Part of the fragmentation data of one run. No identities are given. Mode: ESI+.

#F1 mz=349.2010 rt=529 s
Ion m/z,I [%]
107.086,27
173.096,29
183.117,28
185.133,23
193.086,45
197.132,27
203.107,52
211.148,44
219.102,64
221.118,37
229.122,33
247.097,33
257.153,89
261.148,31
265.107,24
269.190,34
275.164,44
285.185,66
303.195,35
313.179,39
331.190,60
349.201,100

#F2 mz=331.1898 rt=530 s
Ion m/z,I [%]
105.070,10
107.086,17
145.101,10
147.117,10
157.101,10
159.117,11
163.112,15
169.101,10
183.118,10
197.133,14
211.148,19
225.164,14
229.122,16
253.158,10
257.154,19
267.175,17
271.131,12
271.169,12
285.185,35
295.169,15
313.179,44
331.189,100

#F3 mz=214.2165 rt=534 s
Ion m/z,I [%]
81.070,16
83.086,8
95.049,1
95.086,21
97.101,4
109.101,10
123.117,4
131.930,1
141.000,1
149.941,5
150.014,1
158.206,1
166.085,1
186.090,1
196.206,4
214.217,100

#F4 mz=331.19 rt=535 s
Ion m/z,I [%]
107.085,8
109.101,34
111.117,36
145.101,8
151.075,7
159.081,32
161.096,7
169.100,8
171.117,10
183.116,8
185.096,17
187.111,7
197.132,7
203.070,13
225.164,11
229.122,9
267.173,9
269.189,21
285.183,18
295.169,12
313.179,36
331.188,100

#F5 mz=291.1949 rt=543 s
Ion m/z,I [%]
107.087,5
119.087,5
133.101,9
149.096,4
161.133,4
171.117,8
173.132,5
175.112,13
189.128,4
203.143,9
211.148,7
213.164,11
215.143,5
227.179,5
229.159,16
231.140,6
231.175,31
245.190,4
255.174,15
273.185,100
291.195,39

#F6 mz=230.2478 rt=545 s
Ion m/z,I [%]
83.086,11
97.101,9
212.237,100
230.248,18

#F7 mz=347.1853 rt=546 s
Ion m/z,I [%]
81.070,10
119.086,10
157.102,10
159.117,23
171.117,20
183.117,36
185.097,17
185.133,9
187.112,14
199.111,17
213.128,12
231.101,12
237.164,13
239.179,22
241.159,12
255.175,64
257.190,21
283.169,40
301.179,48
311.164,9
329.175,15
347.185,100

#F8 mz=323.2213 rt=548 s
Ion m/z,I [%]
79.054,25
81.070,32
91.054,42
93.070,34
95.086,24
105.070,40
107.086,32
119.086,42
121.101,65
131.086,36
133.101,100
135.117,44
145.101,30
147.117,78
149.096,15
157.101,19
171.117,35
189.164,17
203.180,24
213.164,98
231.175,94
323.222,60

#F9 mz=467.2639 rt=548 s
Ion m/z,I [%]
79.054,40
81.034,18
81.070,34
85.029,67
91.039,44
91.054,100
93.070,47
95.086,26
97.028,57
105.070,59
107.086,26
117.070,17
119.086,28
121.101,38
127.039,29
129.070,16
131.086,36
133.101,56
145.101,24
147.117,24
171.117,24
305.211,46

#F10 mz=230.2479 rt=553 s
Ion m/z,I [%]
83.086,12
97.101,10
212.238,100
230.248,16

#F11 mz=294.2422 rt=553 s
Ion m/z,I [%]
79.055,48
80.050,9
81.070,26
82.065,11
86.060,19
91.054,36
93.070,100
95.086,22
105.070,11
107.086,38
110.060,9
119.086,20
121.101,26
129.070,9
131.086,12
133.101,21
134.097,8
163.148,29
203.180,9
246.221,8
276.232,70
294.244,11

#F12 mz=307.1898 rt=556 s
Ion m/z,I [%]
81.070,5
95.086,8
119.086,8
121.101,8
123.080,5
123.117,11
149.060,6
149.096,6
159.117,6
167.071,7
173.133,6
177.127,6
179.071,7
191.107,8
231.138,14
243.174,10
247.169,6
249.149,9
261.185,13
271.169,11
289.180,31
307.190,100

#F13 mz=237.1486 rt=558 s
Ion m/z,I [%]
83.086,7
85.029,10
95.086,5
113.023,100
121.101,16
125.133,14
137.060,4
141.055,4
173.133,9
201.127,5
219.138,12
237.148,18

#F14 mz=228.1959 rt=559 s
Ion m/z,I [%]
81.070,58
83.086,37
93.070,9
95.086,100
97.065,7
97.101,32
109.101,57
111.081,6
111.117,5
119.086,11
123.117,11
133.101,16
137.097,6
147.117,9
151.148,9
163.941,7
175.148,51
181.951,6
193.159,18
210.222,11
211.170,6
228.196,10

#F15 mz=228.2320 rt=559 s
Ion m/z,I [%]
81.070,12
83.086,7
93.070,1
95.086,17
97.101,6
109.101,9
111.117,2
119.086,1
123.117,2
128.951,1
133.101,1
137.132,1
146.961,1
151.148,1
163.940,2
175.148,3
181.951,1
186.957,1
193.158,2
210.222,3
228.232,100

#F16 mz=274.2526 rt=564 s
Ion m/z,I [%]
81.070,32
84.081,8
91.054,8
93.070,18
95.086,30
98.097,10
105.070,29
107.086,18
109.101,16
119.086,30
121.101,11
131.086,10
133.101,13
135.117,11
138.128,19
145.101,15
147.117,13
159.117,12
161.133,9
162.128,7
164.144,46
274.252,100

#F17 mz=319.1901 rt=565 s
Ion m/z,I [%]
81.070,17
93.070,16
95.086,22
105.070,16
107.086,19
109.101,17
133.101,17
159.117,16
171.117,17
179.063,18
185.132,17
195.118,17
197.133,27
217.078,20
223.148,29
237.165,16
255.175,30
273.185,42
283.169,33
301.179,47
301.215,24
319.190,100

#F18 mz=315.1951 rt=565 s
Ion m/z,I [%]
81.070,2
95.085,2
105.070,2
107.085,2
119.086,4
121.101,2
133.101,3
145.101,4
157.101,3
159.117,4
171.117,2
183.117,4
197.132,4
199.112,2
241.121,2
251.179,4
269.189,7
279.172,2
283.142,4
297.151,3
297.185,23
315.195,100

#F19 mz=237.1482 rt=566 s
Ion m/z,I [%]
105.070,11
107.086,7
119.086,21
121.101,15
131.086,20
133.101,18
135.117,12
144.094,6
149.096,7
159.117,95
161.133,100
163.112,6
173.132,5
177.091,8
177.127,17
187.112,19
190.099,6
191.143,22
204.115,7
205.122,85
219.138,85
237.148,16

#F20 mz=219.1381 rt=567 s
Ion m/z,I [%]
131.086,2
135.080,1
144.093,1
145.065,1
149.096,2
151.075,3
159.081,2
159.117,11
162.068,1
163.075,2
172.088,3
175.076,2
176.083,1
177.091,12
187.112,11
188.120,3
189.091,4
190.099,8
191.107,2
191.143,5
204.115,13
219.138,100

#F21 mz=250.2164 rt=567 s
Ion m/z,I [%]
83.086,6
93.070,8
95.086,6
107.086,8
121.101,6
124.112,7
135.117,37
138.091,19
152.143,15
166.160,5
191.180,21
194.154,6
208.206,100
209.191,13
250.216,33

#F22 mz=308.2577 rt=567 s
Ion m/z,I [%]
79.055,16
81.070,37
86.060,17
91.054,12
93.070,100
95.085,36
105.070,18
107.086,83
107.116,11
119.086,24
121.102,23
123.081,12
129.069,12
131.086,14
133.101,15
143.086,14
157.101,13
159.117,14
177.164,21
244.177,12
290.181,14
290.247,37

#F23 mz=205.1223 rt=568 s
Ion m/z,I [%]
105.070,8
107.086,4
113.964,7
117.070,6
119.086,10
131.086,49
131.974,4
132.093,5
133.101,4
144.093,8
149.096,10
159.117,99
161.133,8
177.127,7
187.112,11
205.122,100

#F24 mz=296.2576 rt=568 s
Ion m/z,I [%]
79.054,15
80.050,13
81.070,27
82.065,17
83.086,6
86.060,19
91.054,7
93.070,15
94.065,8
95.086,25
107.086,17
109.101,16
112.076,9
119.086,7
121.101,23
123.117,10
131.086,7
133.101,7
135.117,8
248.237,10
260.237,11
278.248,100

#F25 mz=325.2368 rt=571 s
Ion m/z,I [%]
79.054,32
81.070,59
85.065,23
91.054,16
93.070,56
95.086,40
107.086,39
109.101,32
121.101,48
123.117,18
131.086,22
133.101,25
135.117,83
145.101,26
147.117,27
149.133,57
159.117,31
173.133,23
205.195,25
215.180,100
233.190,73
325.240,15

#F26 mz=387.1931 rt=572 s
Ion m/z,I [%]
83.049,11
101.060,5
175.016,57
231.079,8
275.068,12
331.130,100

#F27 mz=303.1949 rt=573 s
Ion m/z,I [%]
95.086,12
107.085,9
119.086,8
121.102,7
123.080,19
133.101,14
135.117,7
145.101,6
151.076,26
157.101,7
161.096,12
171.117,6
179.107,11
183.117,6
189.128,12
207.138,17
229.123,7
257.154,6
257.190,6
285.148,6
285.185,14
303.195,100

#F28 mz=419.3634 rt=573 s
Ion m/z,I [%]
81.070,5
95.086,11
105.070,71
109.101,4
117.070,25
123.116,5
131.086,42
143.086,5
145.101,12
157.102,6
159.117,4
355.301,14
384.327,100
401.352,30

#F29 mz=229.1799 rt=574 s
Ion m/z,I [%]
81.070,9
83.086,10
95.086,29
99.080,5
123.081,34
137.133,38
139.112,6
141.091,70
151.148,4
155.143,100
159.117,5
169.159,17
197.154,87
201.165,5

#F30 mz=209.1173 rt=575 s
Ion m/z,I [%]
81.070,13
83.086,14
84.960,41
85.101,14
93.070,17
95.086,42
97.065,19
102.971,11
107.086,29
109.101,28
111.081,15
117.960,21
121.101,21
125.096,37
135.117,39
143.997,17
149.133,15
153.128,75
167.143,15
191.107,100
191.143,13
209.115,20

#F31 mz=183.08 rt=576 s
Ion m/z,I [%]
90.948,6
95.049,5
105.034,100
113.964,67
131.974,37
141.959,10
154.990,4
159.969,14
183.081,23

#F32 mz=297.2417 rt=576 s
Ion m/z,I [%]
79.055,9
81.070,15
83.086,35
91.054,10
93.070,22
95.085,33
97.065,10
105.070,11
107.086,53
109.101,36
111.080,11
121.101,40
125.096,10
135.117,100
137.132,11
145.102,11
149.133,13
153.127,11
191.179,14
209.191,13
251.181,11
297.240,25

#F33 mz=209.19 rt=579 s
Ion m/z,I [%]
83.086,16
84.960,30
85.101,8
93.070,5
95.086,32
97.065,14
107.086,21
109.101,18
111.081,10
117.959,16
121.101,18
123.117,5
125.096,31
135.117,32
135.970,10
143.997,9
153.128,68
163.112,11
167.143,10
191.106,19
191.180,11
209.190,100

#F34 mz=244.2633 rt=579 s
Ion m/z,I [%]
83.086,11
97.101,8
226.253,100
244.264,14

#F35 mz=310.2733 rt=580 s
Ion m/z,I [%]
79.054,15
80.050,11
81.070,100
86.060,50
91.054,11
93.070,17
95.086,49
105.070,14
107.086,14
109.101,22
119.086,12
121.101,14
123.117,13
131.086,14
133.101,15
135.117,14
145.101,16
159.117,10
179.180,11
257.226,9
274.253,14
292.263,56

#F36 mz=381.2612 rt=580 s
Ion m/z,I [%]
127.037,2
129.047,3
145.043,5
171.063,20
173.078,3
321.241,1
363.318,2
381.261,100

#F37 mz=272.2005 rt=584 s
Ion m/z,I [%]
174.128,21
199.136,12
214.159,28
215.167,8
272.201,100

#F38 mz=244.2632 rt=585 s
Ion m/z,I [%]
83.086,12
97.102,8
226.253,100
244.264,15

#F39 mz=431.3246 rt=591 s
Ion m/z,I [%]
81.070,5
83.086,7
90.977,7
93.070,9
95.086,6
107.085,6
109.101,9
119.086,5
121.101,7
133.102,7
145.101,6
157.101,6
159.117,7
173.096,6
183.118,5
226.952,8
274.694,5
329.787,5
337.043,5
376.924,5
413.229,8
431.325,100

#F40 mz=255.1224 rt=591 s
Ion m/z,I [%]
81.070,6
87.044,18
95.086,11
107.086,10
109.101,15
115.039,69
121.101,13
137.097,6
139.039,5
149.096,19
159.081,6
163.076,5
167.034,52
171.118,6
173.101,16
177.091,37
179.107,15
195.102,50
195.138,15
205.087,19
223.097,100
237.111,5

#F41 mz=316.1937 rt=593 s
Ion m/z,I [%]
93.070,4
102.091,5
113.042,6
127.058,10
135.117,11
157.105,7
169.105,100
186.131,27
215.111,97
232.137,47
270.189,10

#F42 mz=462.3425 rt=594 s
Ion m/z,I [%]
104.107,100
132.102,20
462.343,98

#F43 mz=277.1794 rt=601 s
Ion m/z,I [%]
89.060,5
147.044,66
165.055,100
203.107,18
221.118,46
259.170,6
277.179,7

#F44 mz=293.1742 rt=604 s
Ion m/z,I [%]
111.044,9
153.055,14
163.039,5
181.050,40
191.107,11
195.101,5
209.117,46
219.102,8
237.112,100
293.174,7

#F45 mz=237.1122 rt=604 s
Ion m/z,I [%]
95.086,17
105.070,7
107.086,24
109.101,27
111.044,26
121.102,21
125.060,16
135.117,18
149.097,7
153.055,28
172.978,24
173.097,6
177.128,20
177.164,9
181.050,17
181.123,9
191.107,28
191.143,8
209.117,100
219.139,15
219.174,7
237.109,30

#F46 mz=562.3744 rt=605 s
Ion m/z,I [%]
86.097,5
104.107,100
132.102,23
178.108,6
562.375,72

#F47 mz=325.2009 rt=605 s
Ion m/z,I [%]
111.044,5
153.055,8
181.050,5
191.107,6
209.118,100
237.112,89
269.138,19
293.175,7
325.203,4

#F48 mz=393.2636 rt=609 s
Ion m/z,I [%]
97.065,10
109.101,36
113.060,7
125.096,7
137.096,100
153.091,32
155.107,10
165.128,6
183.138,31
193.122,17
211.133,23
393.262,8

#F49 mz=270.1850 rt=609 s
Ion m/z,I [%]
93.070,1
94.065,2
95.086,1
105.070,1
107.086,5
119.086,2
121.065,2
121.101,3
131.086,2
134.096,4
135.081,7
135.117,19
144.093,1
148.112,1
149.133,4
159.117,10
177.128,8
186.127,1
196.112,2
214.123,21
252.175,2
270.185,100

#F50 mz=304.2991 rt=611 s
Ion m/z,I [%]
91.054,44
212.238,25
304.300,100

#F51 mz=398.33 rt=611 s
Ion m/z,I [%]
85.029,100
339.252,4
357.148,6
380.317,13
398.327,60

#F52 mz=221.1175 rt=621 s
Ion m/z,I [%]
137.060,11
161.096,100
165.055,73
175.112,23
179.107,60
203.107,20
221.118,60

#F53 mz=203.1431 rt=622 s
Ion m/z,I [%]
119.086,3
157.101,6
161.133,3
170.109,13
185.133,32
203.143,100

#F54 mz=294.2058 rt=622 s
Ion m/z,I [%]
161.096,32
165.055,18
175.112,10
179.107,7
203.107,42
221.118,100

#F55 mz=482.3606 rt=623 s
Ion m/z,I [%]
86.097,10
104.107,100
125.000,6
184.074,13
482.362,17

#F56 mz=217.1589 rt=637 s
Ion m/z,I [%]
80.948,5
90.977,2
119.086,2
133.101,3
143.086,3
145.101,1
156.093,1
157.101,4
159.117,2
161.096,2
170.109,3
171.117,20
173.133,2
175.112,1
175.148,3
184.125,2
199.148,15
217.159,100

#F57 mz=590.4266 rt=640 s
Ion m/z,I [%]
85.101,25
87.044,7
89.060,100
121.065,25
131.070,6
133.086,73
147.081,5
149.096,12
165.092,17
177.112,16
247.205,22
264.270,12
291.231,33
335.258,6
447.258,5
447.349,4
573.401,16

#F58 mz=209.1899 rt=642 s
Ion m/z,I [%]
81.070,3
83.086,3
85.101,7
93.070,6
95.086,16
97.065,7
107.086,6
109.101,2
111.081,45
113.096,8
121.101,2
135.117,3
153.127,3
209.190,100

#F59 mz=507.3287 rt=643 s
Ion m/z,I [%]
95.086,5
109.101,4
176.993,6
195.003,100
313.273,33
507.331,87

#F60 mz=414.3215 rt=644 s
Ion m/z,I [%]
85.101,19
89.060,57
90.977,4
93.070,7
121.065,78
133.086,25
147.081,5
161.134,4
165.091,44
177.112,6
209.118,15
271.154,100
369.125,6
396.421,19
397.296,5

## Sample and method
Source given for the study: environmental samples
Instrument: Q Exactive
Sample: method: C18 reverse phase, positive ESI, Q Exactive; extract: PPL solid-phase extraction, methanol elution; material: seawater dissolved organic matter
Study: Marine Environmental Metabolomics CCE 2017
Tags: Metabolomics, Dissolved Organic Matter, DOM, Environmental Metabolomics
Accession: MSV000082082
